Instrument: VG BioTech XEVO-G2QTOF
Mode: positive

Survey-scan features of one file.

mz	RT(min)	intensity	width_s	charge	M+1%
468.243	7.24	1.8e2	2	-	-
126.971	7.25	1.8e2	2	-	-
148.060	7.26	1.6e2	3	-	-
223.985	7.26	1.6e2	3	-	-
160.097	7.28	1.3e2	4	-	-
204.144	7.28	1.1e2	2	-	-
204.136	7.29	1.7e2	3	-	-
186.983	7.29	1.5e2	5	-	-
89.507	7.29	1.2e2	2	-	-
253.209	7.29	1.1e2	2	-	-
139.989	7.30	2.5e2	5	-	-
102.034	7.30	1.8e2	1	-	-
111.524	7.30	1.6e2	2	-	-
184.985	7.30	3.4e2	4	-	-
149.930	7.30	1.7e2	1	-	-
181.157	7.30	1.0e2	3	-	-
89.503	7.31	1.1e2	2	-	-
355.105	7.31	1.0e2	3	-	-
199.167	7.31	1.3e2	3	-	-
128.951	7.31	1.5e2	2	-	-
190.955	7.32	1.3e2	2	-	-
158.004	7.32	1.5e2	1	-	-
169.977	7.33	2.0e2	4	-	-
269.209	7.33	1.2e2	2	-	-
90.509	7.33	1.7e2	1	-	-
147.929	7.33	1.6e2	1	-	-
195.995	7.33	1.3e2	2	-	-
186.957	7.34	1.8e2	3	-	-
251.137	7.34	1.2e2	4	-	-
153.129	7.34	1.7e2	2	-	-
499.230	7.34	1.2e2	2	-	-
184.991	7.34	2.2e2	3	-	-
253.214	7.34	1.4e2	6	-	-
140.994	7.34	1.1e2	6	-	-
163.038	7.35	2.7e2	5	-	-
188.962	7.35	1.6e2	2	-	-
230.251	7.35	1.4e2	2	-	-
295.221	7.35	1.4e2	2	-	-
449.115	7.35	1.3e2	3	-	-
176.092	7.35	1.3e2	2	-	-
199.985	7.35	1.2e2	1	-	-
147.932	7.36	2.1e2	3	-	-
113.017	7.36	1.9e2	4	-	-
130.048	7.36	1.4e2	2	-	-
102.034	7.36	1.4e2	2	-	-
131.530	7.36	1.3e2	2	-	-
148.062	7.36	1.1e2	2	-	-
190.957	7.36	2.0e2	2	-	-
171.150	7.37	1.8e2	3	-	-
295.228	7.37	1.5e2	2	-	-
171.991	7.37	1.4e2	2	-	-
110.020	7.38	3.2e2	3	-	-
167.141	7.38	1.2e2	2	-	-
213.189	7.38	1.1e2	2	-	-
113.013	7.38	1.1e2	2	-	-
186.980	7.38	2.0e2	4	-	-
102.031	7.39	1.5e2	2	-	-
81.522	7.39	1.2e2	1	-	-
160.098	7.39	1.1e2	1	-	-
199.167	7.40	1.2e2	1	-	-
169.977	7.40	1.8e2	4	-	-
188.956	7.40	1.8e2	4	-	-
141.982	7.40	1.3e2	2	-	-
465.222	7.41	1.4e2	1	-	-
223.988	7.41	1.7e2	1	-	-
253.218	7.41	1.6e2	3	-	-
295.224	7.41	1.2e2	3	-	-
182.962	7.41	1.2e2	10	-	-
197.154	7.42	1.4e2	6	-	-
91.503	7.42	1.7e2	11	-	-
156.988	7.42	1.5e2	7	-	-
251.198	7.42	1.3e2	9	-	-
1120.105	7.45	1.9e2	4	-	-
513.309	7.45	1.8e2	5	-	-
261.050	7.45	1.1e2	3	-	-
223.093	7.46	2.7e2	1	-	-
190.958	7.46	2.0e2	5	-	-
223.983	7.46	1.9e2	4	-	-
190.953	7.46	1.2e2	5	-	-
153.129	7.47	2.3e2	8	-	-
1119.866	7.47	1.1e2	6	-	-
139.988	7.48	2.8e2	6	-	-
485.268	7.48	1.8e2	2	-	-
451.242	7.48	1.8e2	3	-	-
149.928	7.48	1.2e2	2	-	-
186.984	7.48	1.7e2	4	-	-
94.044	7.48	1.4e2	5	-	-
147.928	7.48	1.2e2	2	-	-
484.274	7.49	2.4e2	5	-	-
432.235	7.49	1.5e2	3	-	-
199.173	7.49	1.5e2	6	-	-
186.977	7.49	1.5e2	2	-	-
185.146	7.49	1.1e2	2	-	-
148.059	7.51	1.3e2	3	-	-
140.997	7.51	1.0e2	2	-	-
387.171	7.52	2.2e2	2	-	-
432.229	7.52	1.6e2	2	-	-
130.053	7.52	1.4e2	1	-	-
169.974	7.53	2.0e2	2	-	-
316.286	7.53	2.8e2	2	-	-
130.966	7.53	2.1e2	4	-	-
186.981	7.53	1.8e2	4	-	-
269.216	7.53	1.4e2	2	-	-
158.003	7.53	1.4e2	3	-	-
147.930	7.54	1.9e2	4	-	-
91.504	7.54	1.4e2	2	-	-
148.063	7.54	1.4e2	2	-	-
295.230	7.55	1.6e2	2	-	-
185.154	7.55	1.5e2	2	-	-
225.188	7.55	1.2e2	2	-	-
186.955	7.55	1.5e2	3	-	-
131.533	7.55	1.1e2	3	-	-
153.127	7.55	1.7e2	3	-	-
142.123	7.56	1.7e2	2	-	-
112.522	7.56	1.6e2	1	-	-
128.950	7.57	1.4e2	4	-	-
90.502	7.57	1.3e2	1	-	-
169.973	7.57	1.9e2	4	-	-
253.216	7.57	1.5e2	1	-	-
140.995	7.57	1.2e2	4	-	-
251.199	7.58	2.3e2	3	-	-
171.144	7.58	1.3e2	7	-	-
153.128	7.58	1.6e2	3	-	-
91.501	7.58	1.2e2	4	-	-
94.046	7.59	1.2e2	3	-	-
190.960	7.61	1.5e2	5	-	-
185.152	7.61	1.4e2	3	-	-
182.964	7.61	1.3e2	6	-	-
188.957	7.62	2.2e2	5	-	-
149.929	7.62	1.8e2	6	-	-
90.506	7.63	3.5e2	8	-	-
102.035	7.63	1.5e2	4	-	-
253.221	7.63	1.2e2	1	-	-
293.211	7.63	1.4e2	2	-	-
110.019	7.64	3.0e2	12	-	-
163.042	7.64	1.9e2	4	-	-
223.992	7.64	1.5e2	1	-	-
130.049	7.64	1.2e2	1	-	-
165.979	7.64	1.0e2	4	-	-
269.214	7.65	1.6e2	2	-	-
160.096	7.65	1.2e2	6	-	-
140.998	7.65	1.1e2	2	-	-
148.058	7.66	1.6e2	2	-	-
156.987	7.66	1.4e2	2	-	-
190.957	7.67	2.4e2	3	-	-
355.105	7.67	1.3e2	9	-	-
182.983	7.67	1.2e2	4	-	-
327.089	7.69	1.5e2	4	-	-
325.594	7.69	3.5e2	5	-	-
149.928	7.69	1.4e2	6	-	-
169.981	7.69	1.2e2	8	-	-
529.243	7.70	2.2e2	6	-	-
142.119	7.70	1.8e2	9	-	-
160.095	7.70	1.5e2	3	-	-
308.620	7.70	1.4e2	4	-	-
556.259	7.71	2.1e2	6	1	47
1039.423	7.71	1.6e2	3	-	-
529.208	7.71	1.5e2	4	-	-
580.677	7.71	1.1e2	6	-	-
305.572	7.72	2.8e2	4	2	53
651.145	7.72	2.4e2	5	-	-
556.244	7.72	2.3e2	5	-	-
346.600	7.72	2.3e2	5	-	-
449.230	7.72	1.7e2	6	-	-
553.227	7.72	1.7e2	6	-	-
475.171	7.72	1.4e2	6	-	-
269.206	7.74	1.6e2	6	-	-
647.160	7.74	1.4e2	5	-	-
533.185	7.74	1.4e2	5	-	-
530.308	7.74	1.1e2	6	-	-
213.187	7.78	1.6e2	9	-	-
449.110	7.78	1.2e2	4	-	-
281.245	7.79	1.7e2	7	-	-
186.956	7.79	1.3e2	2	-	-
130.967	7.79	1.3e2	3	-	-
158.003	7.79	1.2e2	4	-	-
128.950	7.80	1.6e2	3	-	-
147.933	7.80	1.5e2	10	-	-
465.226	7.80	2.3e2	3	-	-
113.016	7.80	2.3e2	4	-	-
326.080	7.80	1.6e2	3	-	-
140.996	7.80	1.4e2	2	-	-
90.505	7.81	2.8e2	6	-	-
169.976	7.81	2.0e2	1	-	-
110.022	7.81	2.5e2	3	-	-
186.984	7.81	1.5e2	4	-	-
316.102	7.81	1.1e2	3	-	-
493.191	7.81	1.0e2	2	-	-
148.061	7.83	1.5e2	7	-	-
153.125	7.83	1.4e2	10	-	-
113.059	7.83	1.3e2	2	-	-
253.221	7.83	1.2e2	2	-	-
141.982	7.84	1.1e2	4	-	-
512.187	7.85	1.1e2	2	-	-
253.212	7.85	1.1e2	2	-	-
251.202	7.85	1.8e2	2	-	-
223.985	7.85	1.2e2	4	-	-
251.194	7.85	1.1e2	3	-	-
142.124	7.86	1.4e2	6	-	-
297.239	7.86	1.3e2	2	-	-
